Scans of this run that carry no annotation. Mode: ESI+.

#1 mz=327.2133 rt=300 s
{327.213, 999}
{311.212, 198}
{311.171, 224}
{307.226, 227}
{307.187, 200}
{298.137, 185}
{293.209, 364}
{289.179, 198}
{280.234, 190}
{275.196, 266}
{227.183, 185}
{227.135, 182}
{192.192, 237}
{189.111, 335}
{179.065, 227}
{171.102, 274}
{157.119, 200}
{156.094, 179}
{151.080, 248}
{137.095, 227}
{134.109, 300}
{127.060, 203}
{125.093, 192}
{123.114, 269}
{111.080, 224}
{109.101, 232}
{99.079, 253}
{97.064, 280}

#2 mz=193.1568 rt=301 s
{193.159, 797}
{182.101, 129}
{178.075, 139}
{176.146, 131}
{175.146, 239}
{157.062, 139}
{156.111, 142}
{151.949, 136}
{151.114, 152}
{149.039, 184}
{148.126, 189}
{138.124, 176}
{137.058, 157}
{136.121, 268}
{135.116, 999}
{133.098, 152}
{119.088, 136}
{119.049, 155}
{115.102, 176}
{108.053, 136}
{105.065, 144}
{104.060, 157}
{95.072, 157}
{93.068, 425}
{91.051, 123}
{84.079, 160}
{83.072, 559}
{82.063, 160}

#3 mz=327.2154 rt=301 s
{327.213, 999}
{325.207, 343}
{308.231, 381}
{307.223, 333}
{294.182, 243}
{293.205, 359}
{291.196, 733}
{289.180, 237}
{285.284, 310}
{273.121, 243}
{263.199, 381}
{251.208, 259}
{246.129, 227}
{238.142, 227}
{193.124, 336}
{192.140, 247}
{181.091, 227}
{180.111, 230}
{179.103, 352}
{178.162, 227}
{167.105, 275}
{151.113, 471}
{141.126, 263}
{139.112, 237}
{138.100, 237}
{135.117, 471}
{109.102, 237}
{107.049, 378}

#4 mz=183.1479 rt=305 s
{183.148, 795}
{175.092, 37}
{169.081, 153}
{168.048, 137}
{167.098, 102}
{166.095, 379}
{165.089, 100}
{165.046, 86}
{157.997, 128}
{157.141, 100}
{156.944, 56}
{156.135, 999}
{147.111, 132}
{141.958, 135}
{140.084, 142}
{139.109, 114}
{137.092, 109}
{125.055, 49}
{124.048, 65}
{123.077, 123}
{123.053, 112}
{101.052, 123}
{100.075, 177}
{91.052, 107}
{85.099, 102}
{80.058, 53}

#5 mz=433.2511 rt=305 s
{433.256, 999}
{431.237, 245}
{431.153, 111}
{417.379, 92}
{417.256, 101}
{415.230, 421}
{375.271, 95}
{374.193, 99}
{345.156, 87}
{326.213, 151}
{316.186, 87}
{274.223, 105}
{246.149, 114}
{245.137, 533}
{227.127, 597}
{207.139, 112}
{189.119, 136}
{187.133, 188}
{183.105, 87}
{171.099, 93}
{167.105, 86}
{159.084, 89}
{149.094, 106}
{134.067, 104}
{125.098, 98}
{118.087, 89}
{116.106, 85}
{97.063, 104}

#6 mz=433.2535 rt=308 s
{433.258, 999}
{431.279, 234}
{431.234, 245}
{431.185, 103}
{414.254, 86}
{376.258, 88}
{369.218, 83}
{345.186, 86}
{333.206, 110}
{303.196, 86}
{288.805, 95}
{285.198, 85}
{272.100, 86}
{251.129, 87}
{231.117, 109}
{227.127, 182}
{224.116, 80}
{207.106, 80}
{183.100, 93}
{165.090, 189}
{163.116, 95}
{152.059, 87}
{151.115, 95}
{151.070, 105}
{137.042, 81}
{133.061, 108}
{125.094, 94}
{123.080, 130}

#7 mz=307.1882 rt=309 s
{307.190, 999}
{298.157, 364}
{291.249, 330}
{289.175, 245}
{276.175, 229}
{260.169, 248}
{245.188, 254}
{233.115, 308}
{231.053, 223}
{228.164, 267}
{227.081, 236}
{227.057, 270}
{225.196, 220}
{221.061, 308}
{207.079, 223}
{205.082, 239}
{200.068, 217}
{186.125, 229}
{179.107, 226}
{171.098, 258}
{162.062, 339}
{156.109, 223}
{143.101, 232}
{137.062, 383}
{125.102, 242}
{122.041, 214}
{107.047, 239}
{97.030, 264}

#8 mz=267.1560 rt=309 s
{267.156, 999}
{256.150, 99}
{253.137, 112}
{251.194, 153}
{251.160, 213}
{249.148, 161}
{233.191, 99}
{232.148, 116}
{231.180, 101}
{226.120, 104}
{209.110, 178}
{207.172, 96}
{195.117, 94}
{194.171, 102}
{187.122, 106}
{186.111, 114}
{167.037, 99}
{165.125, 102}
{162.056, 94}
{161.136, 116}
{151.101, 134}
{149.022, 101}
{139.107, 104}
{127.107, 116}
{123.113, 153}
{122.107, 97}
{113.061, 99}
{107.085, 201}

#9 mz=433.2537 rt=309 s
{433.254, 999}
{431.732, 86}
{431.257, 159}
{418.295, 88}
{417.261, 181}
{399.201, 101}
{396.225, 92}
{387.223, 93}
{343.232, 103}
{291.158, 82}
{287.216, 83}
{279.120, 103}
{272.147, 83}
{247.100, 89}
{245.141, 176}
{243.163, 136}
{241.152, 88}
{231.094, 87}
{225.177, 82}
{223.171, 84}
{223.096, 88}
{217.080, 84}
{184.129, 82}
{149.093, 88}
{139.111, 86}
{137.137, 83}
{109.100, 125}
{97.063, 159}

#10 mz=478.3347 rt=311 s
{478.333, 999}
{476.341, 267}
{476.269, 118}
{475.284, 186}
{460.313, 98}
{443.318, 155}
{425.302, 125}
{395.300, 86}
{365.191, 127}
{319.187, 93}
{317.284, 155}
{316.280, 335}
{298.276, 107}
{280.261, 187}
{211.127, 94}
{209.138, 114}
{206.103, 116}
{193.114, 92}
{162.061, 94}
{153.089, 143}
{143.101, 109}
{141.101, 93}
{135.073, 91}
{127.075, 132}
{110.106, 193}
{109.094, 87}
{107.082, 122}
{93.069, 134}

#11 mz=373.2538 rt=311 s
{373.254, 999}
{371.245, 154}
{371.198, 136}
{355.283, 115}
{348.677, 113}
{344.192, 146}
{337.237, 131}
{335.221, 115}
{326.227, 125}
{295.226, 111}
{291.197, 115}
{265.121, 138}
{242.112, 113}
{227.127, 201}
{211.137, 111}
{199.128, 129}
{197.099, 131}
{191.185, 125}
{183.143, 124}
{159.114, 113}
{155.105, 265}
{131.114, 120}
{121.064, 111}
{109.072, 138}
{105.071, 143}
{97.063, 217}
{95.083, 143}
{85.026, 118}

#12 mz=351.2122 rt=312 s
{351.215, 999}
{349.331, 249}
{349.197, 402}
{335.235, 117}
{333.303, 129}
{333.207, 114}
{332.228, 193}
{291.198, 232}
{290.172, 127}
{250.125, 114}
{247.075, 119}
{236.160, 120}
{231.213, 125}
{193.130, 114}
{178.077, 119}
{175.151, 124}
{171.012, 114}
{167.997, 114}
{163.117, 154}
{159.122, 114}
{151.078, 142}
{131.086, 220}
{109.062, 134}
{98.096, 114}
{96.087, 132}
{95.046, 153}
{93.067, 114}
{91.053, 117}

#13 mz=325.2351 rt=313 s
{323.222, 203}
{309.214, 262}
{308.229, 364}
{308.189, 205}
{307.227, 999}
{307.197, 467}
{305.160, 302}
{291.191, 340}
{290.219, 235}
{289.216, 702}
{279.227, 200}
{243.057, 332}
{229.204, 321}
{213.088, 194}
{207.131, 462}
{199.041, 283}
{195.053, 219}
{191.075, 189}
{185.023, 200}
{173.089, 246}
{171.012, 213}
{169.125, 221}
{167.128, 208}
{164.116, 197}
{153.090, 330}
{145.095, 273}
{127.108, 348}
{93.068, 262}

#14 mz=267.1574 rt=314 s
{267.155, 999}
{259.128, 122}
{256.132, 157}
{251.200, 301}
{249.141, 174}
{246.142, 149}
{238.151, 105}
{222.195, 145}
{215.183, 195}
{209.119, 222}
{204.133, 104}
{193.127, 109}
{167.106, 180}
{166.123, 122}
{164.029, 130}
{163.112, 192}
{161.094, 139}
{147.115, 164}
{137.095, 135}
{135.080, 105}
{125.106, 120}
{123.122, 122}
{121.106, 99}
{111.042, 182}
{105.036, 100}
{101.064, 119}
{98.980, 105}
{97.068, 144}

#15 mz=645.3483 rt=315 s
{645.347, 328}
{643.373, 317}
{643.338, 581}
{642.903, 398}
{642.352, 504}
{630.350, 381}
{629.347, 544}
{625.372, 334}
{609.334, 999}
{585.363, 344}
{457.243, 411}
{453.254, 374}
{423.268, 317}
{401.214, 371}
{376.210, 324}
{369.228, 334}
{351.215, 328}
{344.200, 351}
{335.223, 441}
{333.200, 508}
{319.193, 331}
{245.140, 371}
{232.139, 348}
{227.125, 575}
{191.102, 461}
{189.116, 648}
{173.091, 414}
{171.099, 531}

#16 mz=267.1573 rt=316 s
{267.158, 999}
{255.048, 108}
{251.201, 177}
{251.172, 144}
{249.180, 113}
{249.147, 160}
{249.082, 105}
{248.178, 98}
{233.210, 96}
{229.018, 115}
{221.188, 160}
{205.192, 130}
{195.166, 99}
{189.159, 98}
{186.111, 94}
{185.074, 99}
{161.134, 105}
{151.114, 175}
{149.127, 163}
{145.107, 121}
{127.072, 101}
{121.100, 201}
{107.088, 102}
{101.066, 130}
{99.044, 212}
{95.084, 212}
{95.053, 129}
{83.087, 228}

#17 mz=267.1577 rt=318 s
{267.154, 999}
{259.128, 103}
{249.180, 201}
{243.125, 117}
{229.159, 98}
{225.075, 129}
{220.140, 189}
{213.126, 106}
{211.093, 112}
{209.113, 153}
{205.120, 106}
{203.177, 159}
{200.080, 98}
{193.119, 98}
{183.115, 110}
{167.127, 100}
{163.112, 104}
{162.105, 104}
{161.015, 124}
{154.122, 104}
{127.116, 98}
{121.096, 170}
{121.062, 157}
{111.078, 101}
{109.109, 120}
{98.093, 107}
{95.088, 117}
{93.069, 100}

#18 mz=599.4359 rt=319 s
{599.427, 636}
{597.320, 212}
{597.269, 176}
{596.326, 438}
{582.332, 166}
{581.300, 174}
{579.359, 172}
{527.281, 226}
{433.271, 166}
{367.269, 198}
{357.189, 228}
{349.261, 230}
{349.201, 172}
{331.190, 174}
{317.207, 174}
{291.213, 284}
{269.163, 172}
{233.175, 536}
{227.128, 206}
{209.131, 168}
{205.118, 216}
{181.130, 220}
{175.133, 999}
{167.106, 352}
{155.103, 314}
{125.093, 220}
{117.090, 749}
{107.081, 232}

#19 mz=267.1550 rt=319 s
{267.156, 999}
{251.199, 235}
{249.184, 210}
{230.987, 135}
{228.092, 138}
{223.197, 133}
{209.194, 133}
{209.137, 146}
{209.111, 144}
{171.080, 135}
{166.075, 133}
{154.125, 142}
{153.088, 258}
{152.069, 140}
{141.129, 167}
{135.079, 129}
{133.102, 148}
{127.071, 129}
{123.089, 144}
{123.042, 146}
{111.118, 144}
{111.076, 129}
{111.043, 129}
{109.064, 150}
{104.107, 163}
{97.101, 135}
{95.088, 142}
{95.049, 133}

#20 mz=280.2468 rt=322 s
{264.224, 141}
{263.221, 999}
{263.180, 42}
{261.223, 41}
{253.134, 56}
{235.175, 39}
{223.138, 47}
{221.153, 43}
{210.113, 44}
{207.183, 49}
{201.190, 89}
{201.139, 49}
{198.069, 41}
{181.128, 43}
{167.109, 51}
{161.134, 41}
{152.098, 63}
{151.097, 308}
{149.026, 64}
{135.117, 39}
{133.084, 124}
{114.093, 57}
{111.076, 49}
{107.066, 63}
{99.080, 38}
{95.083, 41}
{91.054, 48}
{89.058, 112}

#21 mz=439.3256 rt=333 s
{439.326, 708}
{437.284, 156}
{437.190, 182}
{429.719, 99}
{424.288, 110}
{419.246, 109}
{401.281, 108}
{391.152, 109}
{328.202, 110}
{327.198, 262}
{265.171, 126}
{245.208, 355}
{227.130, 152}
{221.140, 357}
{201.185, 310}
{187.112, 124}
{178.117, 145}
{177.112, 416}
{167.103, 119}
{157.156, 390}
{134.091, 123}
{134.088, 152}
{133.085, 999}
{127.079, 110}
{123.076, 116}
{113.128, 120}
{95.084, 121}
{89.058, 684}

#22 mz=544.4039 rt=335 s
{544.403, 999}
{541.350, 300}
{528.371, 296}
{528.332, 219}
{527.381, 446}
{527.324, 201}
{467.365, 180}
{369.224, 225}
{358.232, 201}
{355.148, 178}
{319.192, 257}
{313.173, 212}
{305.205, 191}
{245.207, 214}
{221.141, 191}
{215.132, 184}
{213.110, 236}
{189.116, 232}
{187.108, 260}
{177.110, 339}
{175.106, 240}
{139.108, 214}
{135.116, 242}
{133.084, 429}
{125.096, 422}
{119.053, 249}
{97.098, 249}
{95.049, 210}

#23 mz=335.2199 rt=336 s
{335.219, 999}
{333.208, 157}
{319.176, 168}
{317.212, 163}
{315.181, 121}
{294.694, 104}
{294.241, 123}
{291.209, 128}
{275.179, 113}
{268.163, 104}
{257.189, 103}
{254.176, 115}
{241.150, 138}
{233.152, 138}
{218.115, 180}
{205.123, 108}
{185.191, 103}
{179.151, 103}
{153.123, 106}
{151.104, 227}
{149.096, 111}
{137.093, 110}
{137.056, 140}
{133.087, 108}
{127.111, 115}
{123.113, 101}
{107.075, 118}
{95.047, 123}

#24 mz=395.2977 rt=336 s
{395.302, 861}
{393.244, 418}
{393.238, 418}
{377.269, 999}
{349.239, 406}
{309.181, 431}
{245.207, 656}
{240.168, 425}
{223.132, 518}
{203.146, 406}
{199.126, 400}
{179.105, 412}
{177.115, 406}
{175.142, 481}
{164.121, 443}
{163.078, 418}
{161.142, 400}
{145.104, 643}
{143.109, 824}
{141.096, 443}
{133.107, 431}
{133.088, 618}
{123.112, 406}
{123.077, 756}
{123.043, 599}
{95.080, 512}
{95.049, 543}
{89.060, 799}

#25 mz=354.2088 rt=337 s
{352.241, 77}
{337.239, 160}
{335.250, 107}
{335.218, 94}
{335.177, 78}
{332.194, 123}
{331.193, 999}
{319.266, 88}
{317.266, 110}
{316.268, 78}
{315.182, 80}
{314.185, 226}
{313.183, 943}
{295.170, 92}
{283.207, 68}
{259.211, 76}
{199.042, 92}
{185.028, 132}
{171.010, 78}
{167.104, 77}
{159.011, 165}
{151.017, 75}
{146.106, 68}
{107.049, 96}
{105.068, 114}
{95.083, 97}
{92.053, 89}
{91.052, 412}

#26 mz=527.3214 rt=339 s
{512.309, 608}
{510.308, 711}
{509.340, 865}
{509.312, 910}
{507.335, 679}
{507.298, 800}
{455.353, 627}
{399.234, 852}
{369.225, 807}
{341.244, 807}
{245.213, 602}
{245.137, 602}
{227.123, 730}
{221.151, 845}
{191.144, 724}
{189.111, 711}
{181.124, 717}
{175.132, 820}
{174.143, 577}
{172.097, 615}
{167.111, 627}
{166.132, 672}
{165.127, 640}
{135.114, 820}
{133.087, 999}
{111.076, 557}
{109.103, 845}
{99.085, 800}

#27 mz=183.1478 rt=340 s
{165.126, 125}
{165.089, 336}
{157.140, 230}
{156.139, 999}
{155.112, 122}
{154.051, 130}
{149.132, 96}
{147.079, 127}
{137.130, 183}
{125.053, 139}
{124.081, 178}
{123.076, 132}
{121.103, 77}
{107.083, 79}
{105.034, 149}
{95.088, 156}
{95.045, 125}
{85.061, 101}
{85.035, 108}

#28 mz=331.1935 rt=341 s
{331.191, 999}
{329.360, 77}
{329.219, 83}
{329.162, 85}
{315.189, 85}
{314.182, 149}
{313.185, 424}
{295.257, 88}
{277.244, 81}
{277.215, 99}
{270.188, 77}
{253.208, 233}
{207.169, 73}
{205.194, 87}
{187.116, 79}
{171.010, 104}
{160.111, 75}
{151.091, 113}
{149.137, 81}
{141.130, 75}
{125.057, 88}
{124.110, 71}
{107.090, 74}
{99.046, 76}
{97.102, 72}
{91.052, 133}
{87.048, 91}
{85.098, 71}

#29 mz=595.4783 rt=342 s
{595.471, 66}
{593.354, 121}
{581.327, 72}
{579.370, 65}
{577.372, 73}
{562.310, 98}
{561.344, 61}
{437.244, 82}
{421.234, 81}
{369.253, 74}
{278.268, 65}
{252.110, 63}
{227.125, 87}
{225.141, 96}
{215.143, 71}
{207.103, 62}
{201.164, 67}
{191.136, 71}
{189.091, 70}
{185.132, 114}
{165.047, 65}
{161.131, 89}
{146.124, 210}
{145.122, 999}
{143.102, 73}
{125.090, 82}
{101.060, 87}
{85.028, 63}

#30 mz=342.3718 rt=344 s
{342.372, 999}
{327.234, 46}
{281.107, 46}
{280.231, 69}
{246.847, 43}
{227.133, 105}
{219.097, 45}
{216.129, 43}
{209.114, 76}
{197.118, 79}
{189.159, 47}
{186.216, 54}
{186.109, 41}
{184.096, 45}
{181.125, 42}
{169.121, 67}
{167.112, 53}
{165.090, 61}
{153.091, 44}
{152.113, 47}
{149.093, 65}
{137.096, 42}
{125.091, 70}
{109.099, 110}
{107.085, 114}
{97.101, 129}
{91.052, 47}
{88.123, 45}

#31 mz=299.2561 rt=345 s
{299.259, 999}
{282.249, 274}
{281.249, 502}
{281.208, 377}
{279.195, 274}
{263.236, 738}
{257.247, 274}
{253.250, 256}
{245.226, 487}
{205.192, 249}
{182.120, 291}
{179.143, 296}
{167.133, 299}
{163.150, 246}
{155.108, 276}
{151.147, 246}
{151.109, 399}
{147.110, 281}
{145.124, 336}
{137.095, 294}
{135.120, 301}
{134.105, 294}
{123.117, 304}
{121.102, 329}
{111.117, 279}
{109.101, 351}
{97.101, 462}
{95.084, 276}

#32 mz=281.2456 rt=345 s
{281.245, 999}
{279.147, 311}
{263.238, 679}
{245.227, 330}
{228.131, 311}
{221.197, 302}
{205.168, 372}
{193.156, 302}
{189.093, 330}
{179.143, 311}
{175.150, 344}
{163.144, 465}
{152.160, 302}
{151.115, 321}
{151.038, 307}
{149.134, 297}
{149.025, 548}
{146.112, 302}
{138.100, 302}
{137.100, 335}
{133.105, 655}
{123.124, 311}
{119.084, 511}
{111.112, 878}
{97.100, 483}
{95.084, 730}
{89.060, 353}
{81.068, 297}

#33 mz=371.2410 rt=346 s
{371.238, 999}
{369.253, 331}
{353.254, 324}
{351.265, 461}
{333.268, 297}
{297.210, 244}
{277.218, 331}
{261.234, 241}
{235.135, 284}
{227.155, 234}
{227.118, 261}
{209.165, 241}
{195.122, 234}
{194.165, 234}
{177.134, 271}
{172.108, 230}
{171.103, 544}
{167.104, 351}
{149.132, 331}
{137.096, 368}
{136.093, 230}
{125.096, 504}
{124.121, 234}
{123.115, 230}
{119.077, 267}
{109.063, 244}
{107.085, 297}
{99.041, 237}

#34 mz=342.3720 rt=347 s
{342.372, 999}
{340.252, 102}
{333.218, 74}
{325.194, 110}
{322.280, 48}
{251.201, 47}
{245.160, 48}
{234.149, 48}
{223.156, 49}
{186.220, 47}
{186.133, 56}
{185.115, 50}
{184.210, 51}
{170.093, 62}
{156.079, 51}
{155.107, 59}
{147.082, 65}
{142.098, 65}
{141.131, 51}
{138.131, 62}
{125.126, 50}
{125.098, 59}
{123.043, 54}
{109.098, 63}
{105.071, 106}
{101.060, 50}
{97.096, 49}
{91.052, 90}

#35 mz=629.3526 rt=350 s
{612.359, 264}
{611.344, 259}
{594.339, 196}
{593.337, 242}
{575.327, 289}
{442.258, 176}
{441.248, 290}
{439.228, 230}
{427.243, 200}
{424.244, 233}
{423.237, 285}
{415.236, 452}
{387.241, 243}
{370.232, 193}
{369.230, 165}
{317.276, 183}
{301.175, 196}
{293.221, 166}
{279.230, 161}
{271.145, 175}
{253.144, 342}
{229.133, 168}
{227.128, 999}
{189.111, 237}
{171.099, 307}
{133.098, 180}
{123.113, 238}
{107.087, 200}

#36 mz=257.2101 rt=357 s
{257.207, 999}
{239.207, 572}
{221.189, 476}
{220.211, 441}
{211.202, 391}
{203.178, 565}
{193.191, 256}
{185.158, 267}
{185.123, 263}
{175.146, 213}
{163.142, 245}
{159.104, 213}
{141.079, 235}
{137.133, 220}
{125.131, 377}
{123.118, 465}
{123.077, 220}
{109.099, 252}
{101.061, 249}
{99.078, 213}
{98.101, 224}
{97.099, 469}
{97.066, 274}
{95.084, 341}
{85.065, 210}
{84.087, 416}
{84.043, 235}
{83.084, 245}

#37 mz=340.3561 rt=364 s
{340.356, 999}
{338.259, 104}
{338.192, 105}
{323.261, 159}
{322.279, 79}
{321.186, 90}
{261.261, 85}
{246.123, 92}
{239.171, 72}
{232.224, 79}
{219.097, 73}
{186.221, 95}
{167.107, 82}
{165.129, 102}
{163.152, 83}
{159.101, 140}
{156.144, 102}
{155.143, 518}
{152.116, 78}
{151.156, 82}
{149.100, 72}
{145.120, 88}
{140.025, 83}
{135.117, 86}
{133.109, 75}
{100.087, 135}
{99.082, 75}
{95.084, 80}

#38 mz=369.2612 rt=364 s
{367.297, 111}
{357.196, 138}
{352.295, 103}
{352.254, 97}
{351.721, 90}
{351.256, 377}
{348.208, 104}
{347.205, 167}
{346.208, 157}
{345.208, 891}
{329.197, 185}
{328.202, 271}
{327.198, 999}
{317.285, 131}
{293.215, 206}
{278.221, 175}
{277.214, 233}
{241.195, 109}
{217.194, 107}
{201.040, 98}
{199.041, 173}
{185.026, 143}
{171.012, 121}
{159.010, 99}
{105.073, 124}
{95.050, 119}
{93.069, 101}
{91.053, 248}

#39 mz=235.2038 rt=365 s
{235.204, 999}
{219.209, 257}
{219.129, 188}
{218.200, 480}
{217.199, 140}
{207.175, 175}
{207.117, 249}
{206.123, 183}
{205.088, 209}
{205.037, 192}
{201.167, 148}
{195.117, 166}
{189.164, 205}
{179.108, 183}
{177.160, 236}
{174.078, 236}
{172.087, 192}
{168.089, 244}
{165.159, 161}
{139.156, 288}
{139.107, 201}
{135.120, 606}
{133.100, 222}
{125.095, 196}
{125.058, 244}
{120.092, 222}
{107.085, 292}
{93.068, 305}

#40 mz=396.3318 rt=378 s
{396.333, 253}
{394.259, 55}
{381.311, 57}
{380.310, 336}
{379.306, 999}
{377.256, 51}
{336.282, 48}
{335.273, 44}
{291.258, 39}
{282.200, 40}
{239.148, 165}
{235.147, 41}
{230.211, 54}
{229.214, 67}
{221.149, 49}
{211.154, 46}
{195.126, 45}
{191.161, 41}
{187.154, 58}
{177.117, 58}
{165.077, 53}
{151.099, 80}
{142.174, 38}
{141.165, 85}
{133.086, 305}
{123.118, 66}
{121.102, 41}
{89.058, 180}

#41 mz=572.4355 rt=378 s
{572.436, 999}
{569.342, 113}
{556.404, 232}
{555.406, 505}
{555.351, 117}
{554.335, 155}
{553.338, 190}
{535.319, 172}
{511.384, 89}
{495.383, 127}
{399.234, 452}
{384.239, 89}
{383.239, 180}
{381.234, 173}
{271.234, 92}
{235.134, 102}
{233.174, 90}
{229.222, 99}
{227.129, 187}
{205.147, 132}
{195.130, 109}
{185.189, 155}
{177.109, 141}
{171.099, 142}
{133.086, 236}
{117.091, 322}
{107.082, 129}
{89.059, 145}

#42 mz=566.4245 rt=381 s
{566.422, 794}
{564.873, 116}
{564.316, 121}
{547.364, 127}
{538.437, 554}
{453.341, 365}
{425.346, 157}
{416.758, 118}
{408.319, 149}
{399.238, 115}
{341.256, 240}
{340.262, 518}
{336.180, 124}
{322.242, 136}
{293.204, 135}
{273.216, 157}
{271.179, 190}
{267.238, 237}
{239.134, 135}
{227.174, 999}
{216.187, 118}
{199.179, 666}
{198.130, 116}
{173.117, 155}
{155.109, 163}
{153.137, 111}
{99.041, 146}
{86.095, 129}

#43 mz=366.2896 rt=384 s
{366.295, 999}
{364.254, 128}
{359.179, 126}
{350.281, 208}
{349.287, 216}
{348.261, 201}
{331.317, 120}
{331.169, 161}
{329.287, 134}
{323.315, 126}
{322.302, 169}
{274.226, 258}
{240.236, 126}
{238.256, 201}
{222.147, 124}
{201.153, 126}
{191.185, 134}
{158.988, 130}
{156.146, 134}
{153.125, 128}
{147.104, 159}
{137.130, 122}
{136.128, 120}
{135.117, 126}
{113.133, 120}
{109.099, 183}
{105.069, 144}
{91.056, 165}

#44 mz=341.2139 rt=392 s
{341.215, 999}
{339.290, 160}
{337.805, 166}
{330.204, 132}
{324.282, 136}
{323.256, 136}
{322.257, 370}
{321.240, 162}
{301.145, 159}
{279.250, 166}
{213.055, 204}
{199.040, 145}
{185.029, 132}
{181.119, 168}
{175.154, 234}
{171.011, 287}
{165.156, 125}
{159.019, 123}
{155.114, 159}
{147.039, 144}
{131.094, 136}
{127.113, 140}
{123.119, 144}
{120.068, 136}
{119.087, 128}
{109.100, 195}
{97.097, 181}
{91.050, 298}

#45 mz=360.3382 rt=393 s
{360.339, 991}
{358.368, 63}
{358.310, 35}
{358.270, 79}
{343.253, 37}
{343.213, 63}
{341.271, 31}
{341.214, 90}
{325.365, 232}
{324.980, 32}
{324.363, 999}
{321.217, 31}
{300.176, 29}
{286.843, 33}
{274.151, 29}
{257.132, 31}
{225.162, 30}
{199.145, 51}
{186.222, 75}
{184.205, 98}
{171.014, 38}
{161.129, 29}
{159.125, 39}
{149.133, 31}
{133.100, 47}
{133.066, 31}
{121.068, 32}
{109.098, 32}

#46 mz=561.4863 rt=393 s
{561.486, 999}
{559.394, 335}
{559.359, 167}
{543.479, 173}
{541.377, 160}
{541.310, 175}
{488.360, 148}
{445.313, 205}
{435.347, 156}
{433.405, 150}
{365.238, 156}
{321.247, 203}
{297.215, 152}
{283.229, 201}
{249.180, 177}
{245.136, 201}
{231.171, 162}
{221.138, 169}
{195.140, 197}
{193.153, 197}
{149.127, 269}
{147.085, 150}
{135.115, 288}
{133.068, 154}
{131.085, 142}
{121.065, 245}
{95.083, 152}
{89.060, 164}

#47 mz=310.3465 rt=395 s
{310.347, 999}
{308.315, 26}
{298.076, 27}
{295.228, 30}
{293.252, 22}
{291.238, 22}
{291.191, 38}
{291.152, 24}
{290.247, 28}
{275.196, 22}
{273.178, 22}
{271.157, 22}
{269.249, 27}
{247.166, 33}
{237.061, 25}
{235.069, 24}
{234.107, 33}
{219.209, 23}
{207.211, 25}
{195.120, 23}
{189.157, 23}
{165.125, 23}
{153.091, 25}
{138.126, 23}
{135.119, 32}
{133.100, 24}
{91.053, 23}
{81.070, 28}

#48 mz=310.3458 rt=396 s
{310.345, 999}
{294.285, 43}
{294.135, 46}
{293.206, 51}
{292.216, 48}
{291.228, 59}
{280.255, 42}
{263.083, 45}
{261.062, 39}
{240.995, 39}
{236.058, 47}
{217.162, 42}
{177.161, 47}
{177.129, 39}
{175.155, 38}
{163.149, 41}
{151.093, 44}
{138.094, 44}
{137.133, 38}
{137.098, 39}
{135.115, 50}
{133.097, 75}
{123.083, 41}
{111.114, 44}
{110.060, 47}
{109.106, 69}
{97.100, 53}
{96.085, 39}

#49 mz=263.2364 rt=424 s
{263.234, 999}
{246.231, 106}
{245.225, 230}
{228.162, 104}
{209.060, 121}
{208.146, 94}
{207.101, 86}
{206.203, 108}
{205.203, 106}
{203.140, 86}
{200.089, 116}
{179.167, 103}
{175.144, 116}
{167.140, 85}
{163.146, 89}
{161.129, 85}
{149.132, 161}
{133.100, 91}
{127.116, 108}
{123.109, 85}
{119.081, 91}
{109.097, 186}
{107.084, 96}
{97.068, 103}
{93.069, 96}
{91.054, 104}
{85.100, 108}
{81.067, 88}

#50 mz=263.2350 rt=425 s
{263.236, 999}
{246.226, 155}
{245.224, 256}
{207.204, 227}
{192.132, 181}
{179.185, 138}
{179.113, 158}
{177.171, 175}
{174.992, 190}
{165.087, 138}
{163.151, 235}
{161.135, 212}
{151.117, 164}
{149.141, 152}
{149.015, 184}
{147.123, 152}
{137.067, 152}
{135.122, 149}
{133.091, 201}
{125.133, 181}
{123.117, 138}
{123.078, 166}
{119.086, 141}
{105.071, 152}
{95.085, 301}
{93.069, 155}
{89.062, 224}
{83.083, 158}

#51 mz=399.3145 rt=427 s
{397.340, 883}
{397.297, 727}
{397.267, 908}
{397.238, 619}
{383.333, 619}
{382.365, 966}
{382.296, 627}
{381.337, 883}
{381.300, 751}
{363.324, 694}
{310.342, 834}
{265.157, 603}
{255.140, 603}
{207.143, 892}
{203.179, 611}
{191.183, 999}
{187.065, 570}
{184.207, 966}
{166.170, 561}
{159.121, 586}
{142.083, 570}
{137.095, 661}
{135.113, 553}
{107.051, 586}
{101.095, 578}
{95.083, 900}
{89.064, 545}
{85.103, 603}

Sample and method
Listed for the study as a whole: Homo sapiens, environmental samples
Mass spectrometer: maXis
Preparation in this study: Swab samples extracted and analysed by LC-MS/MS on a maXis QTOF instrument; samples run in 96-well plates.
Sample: material: house floor surface
Data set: Amazon skin and environmental samples
MassIVE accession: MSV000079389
